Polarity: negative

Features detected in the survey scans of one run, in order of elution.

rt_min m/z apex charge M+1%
1.21 330.034 1.2e1 - -
1.21 741.137 1.0e1 - -
1.21 428.004 8.1e0 - -
1.22 441.999 2.9e1 - -
1.22 112.992 2.7e1 - -
1.22 116.008 1.0e1 - -
1.23 307.082 5.0e1 - -
1.23 399.938 2.2e1 - -
1.23 456.956 2.2e1 - -
1.23 135.034 9.7e0 - -
1.23 401.958 3.9e1 - -
1.23 176.034 2.6e1 - -
1.24 145.019 9.1e0 - -
1.25 143.048 2.5e1 - -
1.25 617.969 1.3e1 - -
1.25 690.853 5.1e0 - -
1.28 162.898 1.2e1 - -
1.29 152.900 3.1e1 - -
1.30 781.233 6.4e1 - -
1.30 163.065 1.5e1 - -
1.31 643.179 6.2e1 - -
1.31 839.962 6.1e0 - -
1.32 668.098 8.1e0 - -
1.33 254.082 4.6e1 - -
1.33 404.055 9.1e0 - -
1.35 734.071 1.8e1 - -
1.35 144.959 1.1e1 - -
1.35 255.081 1.0e1 - -
1.36 739.035 2.1e1 - -
1.36 230.852 9.1e0 - -
1.37 758.015 3.3e1 - -
1.38 152.900 2.9e1 - -
1.38 248.855 2.5e1 - -
1.38 345.923 1.6e1 - -
1.38 602.989 8.1e0 - -
1.38 151.896 8.1e0 - -
1.39 769.987 3.4e1 - -
1.39 146.048 1.1e1 - -
1.39 621.035 6.1e0 - -
1.40 428.954 3.3e1 - -
1.40 359.626 2.1e1 - -
1.40 226.884 1.5e1 - -
1.40 740.046 1.6e1 - -
1.40 854.944 1.3e1 - -
1.40 555.941 1.3e1 - -
1.40 135.059 1.0e1 - -
1.41 339.074 1.2e1 - -
1.42 103.919 5.4e0 - -
1.43 815.992 4.1e1 - -
1.43 554.929 3.6e1 - -
1.43 161.990 3.3e1 - -
1.43 816.982 2.6e1 - -
1.43 358.716 2.4e1 - -
1.43 620.021 1.7e1 - -
1.43 1101.044 1.3e1 - -
1.44 338.070 6.2e1 - -
1.44 758.024 5.9e1 - -
1.44 689.069 5.7e1 - -
1.44 707.061 2.8e1 - -
1.44 802.005 2.8e1 - -
1.44 255.089 1.9e1 - -
1.44 1064.085 1.9e1 - -
1.44 359.706 1.9e1 - -
1.45 404.046 5.3e1 - -
1.45 689.078 5.0e1 - -
1.45 354.063 4.6e1 - -
1.45 1028.120 3.5e1 - -
1.45 177.039 1.6e1 - -
1.45 499.125 1.1e1 - -
1.45 687.111 3.8e1 - -
1.45 116.018 1.7e1 - -
1.45 796.022 1.4e1 - -
1.45 1161.072 1.4e1 - -
1.45 892.974 1.1e1 - -
1.46 669.076 3.8e1 - -
1.46 638.111 3.3e1 - -
1.46 664.082 2.6e1 - -
1.46 787.049 2.1e1 - -
1.46 913.282 1.7e1 - -
1.46 197.058 1.6e1 - -
1.46 740.035 1.3e1 - -
1.46 651.993 1.2e1 - -
1.46 116.932 1.1e1 - -
1.46 613.150 1.1e1 - -
1.46 1132.080 9.5e0 - -
1.46 256.093 8.1e0 - -
1.47 637.119 6.5e1 - -
1.47 179.049 6.4e1 - -
1.47 764.048 5.4e1 - -
1.47 717.066 3.4e1 - -
1.47 639.100 2.4e1 - -
1.47 346.036 2.3e1 - -
1.47 787.008 1.9e1 - -
1.47 116.022 1.4e1 - -
1.48 242.081 1.7e1 - -
1.48 635.128 1.6e1 - -
1.48 433.965 1.3e1 - -
1.48 1082.049 8.1e0 - -
1.49 969.180 5.0e1 - -
1.49 354.068 4.5e1 - -
1.49 1027.134 4.2e1 - -
1.49 328.060 3.0e1 - -
1.49 459.962 2.6e1 - -
1.51 969.199 5.7e1 - -
1.51 359.793 3.1e1 - -
1.51 540.913 2.3e1 - -
1.51 143.002 9.9e0 - -
1.51 103.920 9.1e0 - -
1.52 1059.071 1.9e1 - -
1.52 297.130 1.2e1 - -
1.53 477.980 1.5e1 - -
1.54 497.915 1.4e1 - -
1.54 542.901 1.0e1 - -
1.54 626.020 6.1e0 - -
1.55 191.021 1.8e1 - -
1.56 834.048 1.4e1 - -
1.56 180.002 1.1e1 - -
1.56 361.533 9.1e0 - -
1.57 358.224 2.5e1 - -
1.57 495.930 2.4e1 - -
1.57 890.965 2.2e1 - -
1.57 640.924 1.1e1 - -
1.58 742.055 2.2e1 - -
1.58 523.014 1.8e1 - -
1.58 611.164 1.7e1 - -
1.59 869.943 1.2e1 - -
1.59 225.870 9.1e0 - -
1.59 430.947 6.1e0 - -
1.60 372.052 3.4e1 - -
1.61 278.075 1.4e1 - -
1.61 778.964 6.1e0 - -
1.62 452.961 2.4e1 - -
1.62 817.056 1.8e1 - -
1.62 226.876 1.6e1 - -
1.62 103.924 1.0e1 - -
1.62 345.918 5.0e1 - -
1.62 359.224 4.3e1 - -
1.62 795.083 1.9e1 - -
1.62 838.995 1.0e1 - -
1.62 196.894 8.6e0 - -
1.63 1152.010 3.3e1 - -
1.63 195.040 2.4e1 - -
1.63 479.966 1.8e1 - -
1.63 452.034 1.2e1 - -
1.63 134.988 9.1e0 - -
1.64 360.523 2.6e1 - -
1.64 116.019 2.5e1 - -
1.64 1210.049 1.3e1 - -
1.64 848.987 1.1e1 - -
1.64 920.859 1.0e1 - -
1.64 766.994 9.1e0 - -
1.65 168.893 1.9e1 - -
1.65 836.018 1.7e1 - -
1.65 819.018 1.2e1 - -
1.66 573.884 6.1e0 - -
1.67 248.851 5.8e1 - -
1.67 428.963 5.6e1 - -
1.67 410.942 3.6e1 - -
1.67 743.033 3.4e1 - -
1.67 607.926 3.1e1 - -
1.67 807.942 2.9e1 - -
1.67 372.057 2.1e1 - -
1.67 577.941 1.0e1 - -
1.67 116.022 3.9e1 - -
1.68 345.923 4.2e1 - -
1.68 508.911 3.4e1 - -
1.68 867.952 2.3e1 - -
1.68 1528.988 1.0e1 - -
1.68 196.961 9.3e0 - -
1.68 1207.060 9.1e0 - -
1.68 1250.211 6.1e0 - -
1.69 1133.023 3.9e1 1 91
1.69 402.954 2.1e1 - -
1.69 610.909 2.0e1 - -
1.69 1166.970 1.1e1 - -
1.70 457.956 2.7e1 - -
1.70 692.007 2.4e1 - -
1.70 180.002 1.9e1 - -
1.70 412.945 1.5e1 - -
1.70 1128.000 8.1e0 - -
1.70 145.057 7.8e0 - -
1.71 195.036 2.8e1 - -
1.71 152.902 2.4e1 - -
1.71 637.106 2.0e1 - -
1.71 661.064 1.7e1 - -
1.71 1101.079 1.0e1 - -
1.71 425.865 9.9e0 - -
1.72 772.980 5.0e1 - -
1.72 428.956 4.9e1 - -
1.72 266.895 3.3e1 - -
1.72 508.903 3.2e1 - -
1.72 290.988 2.9e1 - -
1.72 195.982 1.7e1 - -
1.72 156.891 5.1e0 - -
1.73 1115.064 1.5e1 - -
1.74 579.033 8.1e0 - -
1.74 115.924 5.0e0 - -
1.75 452.040 2.0e1 - -
1.75 358.810 1.3e1 - -
1.75 546.867 1.2e1 - -
1.75 361.758 1.1e1 - -
1.75 230.852 1.0e1 - -
1.75 151.900 6.1e0 - -
1.76 913.260 4.5e1 1 36
1.78 1075.324 4.2e1 - -
1.79 137.012 5.0e1 - -
1.79 742.082 7.7e0 - -
1.79 441.977 4.1e0 - -
1.80 102.055 7.1e0 - -
1.81 382.026 2.7e1 - -
1.81 402.068 1.3e1 - -
1.82 128.037 3.5e1 - -
1.82 188.063 2.8e1 - -
1.82 116.933 1.7e1 - -
1.82 144.067 1.0e1 - -
1.83 927.295 4.6e1 - -
1.83 928.275 1.8e1 - -
1.83 120.998 1.2e1 - -
1.83 354.069 5.1e0 - -
1.84 1177.373 1.9e1 - -
1.85 620.028 2.6e1 - -
1.86 861.193 1.7e1 - -
1.87 259.025 5.1e0 - -
1.88 427.149 5.2e1 - -
1.88 306.084 2.5e1 - -
1.88 766.252 2.1e1 - -
1.89 566.071 1.0e1 - -
1.89 344.047 5.3e1 - -
1.89 180.069 4.2e1 - -
1.89 145.930 7.1e0 - -
1.90 150.044 1.7e1 - -
1.90 682.136 5.1e0 - -
1.91 1339.403 5.6e1 1 50
1.91 137.014 4.1e1 - -
1.91 540.041 1.6e1 - -
1.91 172.957 1.2e1 - -
1.92 669.065 1.1e1 - -
1.92 362.030 8.7e0 - -
1.94 1353.466 9.1e0 - -
1.94 119.042 5.1e0 - -
1.94 911.253 5.5e1 - -
1.95 340.106 6.5e1 - -
1.95 620.025 2.0e1 - -
1.95 134.062 4.1e0 - -
1.96 178.054 5.7e1 - -
1.96 340.111 5.0e1 - -
1.96 523.143 2.4e1 - -
1.97 765.223 2.9e1 - -
1.97 743.121 1.2e1 - -
1.98 568.077 1.3e1 - -
1.98 113.024 6.1e0 - -
1.99 490.058 7.1e0 - -
1.99 206.973 6.1e0 - -
2.00 1059.340 4.7e1 - -
2.00 745.172 1.7e1 - -
2.00 152.899 1.7e1 - -
2.00 102.954 1.6e1 - -
2.01 386.057 3.3e1 - -
2.01 1548.457 8.1e0 - -
2.02 103.925 1.5e1 - -
2.02 117.938 4.1e0 - -
2.04 661.186 2.1e1 - -
2.04 779.239 1.5e1 - -
2.04 133.052 1.1e1 - -
2.05 566.063 7.1e0 - -
2.05 186.028 1.3e1 - -
2.05 926.755 9.1e0 - -
2.05 173.881 7.6e0 - -
2.06 130.092 2.5e1 - -
2.06 183.018 1.7e1 - -
2.06 132.867 5.1e0 - -
2.07 161.050 2.3e1 - -
2.07 1192.382 1.8e1 - -
2.07 1997.638 7.1e0 - -
2.09 1079.346 2.1e1 1 71
2.09 306.081 1.7e1 - -
2.09 479.052 1.0e1 - -
2.10 116.932 2.2e1 - -
2.10 134.872 5.1e0 - -
2.11 1232.876 2.2e1 - -
2.11 927.270 6.1e0 - -
2.12 520.080 7.1e0 - -
2.13 1323.419 5.0e1 1 67
2.13 1386.425 1.9e1 - -
2.13 661.181 1.2e1 - -
2.14 152.903 1.9e1 - -
2.14 103.925 1.3e1 - -
2.14 1691.561 6.1e0 - -
2.15 134.993 9.1e0 - -
2.16 162.895 6.1e0 - -
2.17 534.096 2.7e1 - -
2.17 440.038 1.2e1 - -
2.19 103.921 1.7e1 - -
2.22 521.177 3.0e1 - -
2.22 102.949 1.5e1 - -
2.22 137.012 5.3e1 - -
2.26 898.983 4.4e1 - -
2.26 797.009 3.5e1 - -
2.27 1566.131 2.0e1 - -
2.27 276.995 5.1e1 - -
2.27 375.410 4.7e1 - -
2.27 1590.163 4.2e1 - -
2.27 1216.124 3.9e1 - -
2.27 289.954 3.7e1 - -
2.27 1642.097 3.0e1 - -
2.27 1542.157 2.3e1 - -
2.28 1140.139 6.4e1 1 48
2.28 566.078 6.1e1 - -
2.28 907.144 6.0e1 - -
2.28 261.016 6.0e1 - -
2.28 842.084 5.7e1 - -
2.28 276.002 5.4e1 - -
2.28 1122.144 5.3e1 - -
2.28 145.053 4.3e1 - -
2.28 192.003 4.2e1 - -
2.28 418.058 3.9e1 - -
2.28 176.004 3.8e1 - -
2.28 847.028 3.7e1 - -
2.28 1518.152 3.6e1 - -
2.28 375.154 3.6e1 - -
2.28 406.061 3.5e1 - -
2.28 1917.188 3.5e1 - -
2.28 374.354 3.4e1 - -
2.28 763.124 1.7e1 - -
2.29 880.979 5.8e1 1 46
2.29 863.016 5.1e1 1 50
2.29 376.344 3.5e1 - -
2.29 101.027 3.0e1 - -
2.29 128.937 2.7e1 - -
2.29 851.012 2.0e1 - -
2.30 388.051 3.7e1 - -
2.30 375.965 3.4e1 - -
2.30 621.902 3.2e1 - -
2.30 868.980 1.7e1 - -
2.30 229.024 1.5e1 - -
2.31 786.049 6.6e1 - -
2.31 635.953 5.3e1 - -
2.31 620.901 2.9e1 - -
2.31 1224.020 2.0e1 - -
2.32 248.849 6.5e1 - -
2.32 803.015 6.4e1 - -
2.32 794.026 6.1e1 1 58
2.32 556.001 5.5e1 - -
2.32 867.006 2.8e1 - -
2.33 345.915 4.9e1 - -
2.33 689.097 4.2e1 - -
2.33 247.848 2.3e1 - -
2.33 442.015 1.9e1 - -
2.33 499.935 2.0e1 - -
2.34 424.959 3.6e1 - -
2.34 152.901 3.6e1 - -
2.34 493.961 1.9e1 - -
2.36 196.892 8.1e0 - -
2.38 146.940 9.1e0 - -
2.38 643.114 8.5e0 - -
2.38 231.968 7.1e0 - -
2.38 668.077 6.1e0 - -
2.39 116.930 2.3e1 - -
2.39 373.433 1.4e1 - -
2.39 103.925 9.4e0 - -
2.40 119.054 1.6e1 - -
2.41 358.030 2.8e1 - -
2.41 620.031 1.2e1 - -
2.41 606.094 9.1e0 - -
2.41 162.981 8.1e0 - -
2.44 536.115 2.3e1 - -
2.44 625.113 1.6e1 - -
2.44 345.926 8.1e0 - -
2.44 102.952 1.6e1 - -
2.44 1009.285 1.4e1 - -
2.45 661.078 1.5e1 - -
2.46 161.049 4.2e1 - -
2.46 101.028 2.4e1 - -
2.46 357.093 2.3e1 - -
2.46 386.017 6.1e0 - -
2.47 356.999 4.7e1 - -
2.48 396.037 1.8e1 - -
2.48 183.022 1.5e1 - -
2.49 466.974 6.1e0 - -
2.53 628.071 2.3e1 - -
2.53 134.986 7.1e0 - -
2.54 375.052 3.3e1 - -
2.54 102.951 1.9e1 - -
2.54 125.026 1.4e1 - -
2.54 145.934 8.1e0 - -
2.54 178.987 7.1e0 - -
2.54 100.931 6.1e0 - -
2.54 159.898 5.1e0 - -
2.55 387.016 1.8e1 - -
2.55 161.048 1.6e1 - -
2.56 183.017 1.8e1 - -
2.56 229.018 6.1e0 - -
2.57 681.064 1.6e1 - -
2.58 534.099 4.7e1 - -
2.58 565.052 1.4e1 - -
2.58 132.049 1.3e1 - -
2.59 422.030 5.1e1 - -
2.59 462.041 4.2e1 - -
2.59 136.042 8.1e0 - -
2.60 162.986 7.1e0 - -
